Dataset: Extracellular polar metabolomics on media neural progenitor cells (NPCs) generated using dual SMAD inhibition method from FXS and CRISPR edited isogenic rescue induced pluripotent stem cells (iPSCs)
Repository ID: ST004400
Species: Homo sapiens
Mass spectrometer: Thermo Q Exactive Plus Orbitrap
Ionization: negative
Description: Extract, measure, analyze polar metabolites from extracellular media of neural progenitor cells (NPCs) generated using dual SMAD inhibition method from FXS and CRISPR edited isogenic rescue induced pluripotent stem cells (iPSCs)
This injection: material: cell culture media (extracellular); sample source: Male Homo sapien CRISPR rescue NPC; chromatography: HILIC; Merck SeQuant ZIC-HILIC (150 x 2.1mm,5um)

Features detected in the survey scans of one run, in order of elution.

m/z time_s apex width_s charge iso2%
220.084 6 7.3e4 10 - -
186.041 8 5.9e4 6 - -
144.019 9 9.1e4 27 - -
123.066 9 8.2e4 6 - -
76.987 9 8.0e4 12 - -
164.065 9 7.9e4 19 - -
149.054 9 7.6e4 23 - -
127.014 9 7.5e4 6 - -
164.057 9 6.8e4 10 - -
126.030 9 6.7e4 19 - -
84.044 9 6.6e4 12 - -
167.045 9 6.0e4 22 - -
174.041 9 6.0e4 6 - -
139.014 9 5.9e4 19 - -
180.041 9 5.9e4 10 - -
160.070 11 7.0e4 17 - -
192.077 11 6.7e4 9 - -
167.034 11 6.3e4 10 - -
174.041 15 7.1e4 12 - -
106.037 15 6.6e4 9 - -
187.073 18 6.9e4 7 - -
170.046 19 9.3e4 13 - -
220.083 19 7.5e4 3 - -
106.043 19 7.4e4 9 - -
122.054 19 7.2e4 6 - -
141.029 19 7.1e4 7 - -
106.036 19 7.1e4 14 - -
187.081 19 6.8e4 16 - -
207.088 19 6.3e4 16 - -
125.071 19 6.3e4 20 - -
215.068 19 6.3e4 7 - -
135.038 19 6.2e4 12 - -
150.055 21 7.2e4 23 - -
215.057 21 6.1e4 19 - -
149.071 22 5.8e4 12 - -
149.993 24 6.4e4 22 - -
215.093 25 8.0e4 22 - -
131.060 25 6.2e4 6 - -
115.014 25 6.1e4 6 - -
204.052 25 5.8e4 7 - -
130.035 27 7.0e4 7 - -
150.055 31 6.1e4 10 - -
116.906 31 5.9e4 7 - -
185.154 31 5.8e4 10 - -
188.038 32 6.8e4 12 - -
135.038 32 6.3e4 6 - -
156.066 32 5.8e4 19 - -
172.070 34 8.6e4 7 - -
123.066 34 8.2e4 13 - -
92.032 34 7.4e4 7 - -
84.019 34 7.1e4 13 - -
174.041 34 6.7e4 13 - -
190.061 34 6.5e4 12 - -
139.061 34 6.0e4 7 - -
112.003 37 6.6e4 6 - -
94.976 37 6.3e4 7 - -
133.991 38 7.9e4 33 - -
116.958 38 6.7e4 26 - -
164.115 38 5.8e4 12 - -
149.994 43 8.1e4 14 - -
164.034 44 6.2e4 26 - -
94.003 45 3.6e5 7 - -
76.003 45 2.9e5 9 - -
115.014 45 1.8e5 7 - -
147.030 45 1.8e5 7 - -
176.082 45 1.8e5 13 - -
100.998 45 1.7e5 6 - -
97.003 45 1.7e5 9 - -
94.040 45 1.5e5 7 - -
123.030 45 1.3e5 7 - -
137.046 45 1.3e5 10 - -
180.077 45 1.2e5 10 - -
115.029 45 1.2e5 6 - -
108.032 45 1.2e5 12 - -
165.041 45 1.2e5 14 - -
79.029 45 1.2e5 13 - -
117.045 45 1.2e5 29 - -
154.061 45 1.1e5 26 - -
93.044 45 1.1e5 12 - -
92.032 45 1.1e5 10 - -
189.041 45 1.1e5 23 - -
158.054 45 1.1e5 12 - -
121.059 45 1.1e5 9 - -
124.059 45 1.1e5 10 - -
126.030 45 1.0e5 9 - -
119.043 45 9.4e4 14 - -
187.081 45 9.4e4 7 - -
125.071 45 8.8e4 10 - -
135.038 45 8.7e4 14 - -
149.054 45 8.2e4 20 - -
234.099 45 8.0e4 7 - -
119.048 45 7.8e4 7 - -
204.052 45 7.7e4 20 - -
190.061 45 7.5e4 6 - -
139.014 45 7.0e4 12 - -
134.972 45 6.8e4 45 - -
192.077 45 6.2e4 19 - -
195.067 45 6.0e4 9 - -
188.093 47 1.5e5 14 - -
218.068 47 1.0e5 20 - -
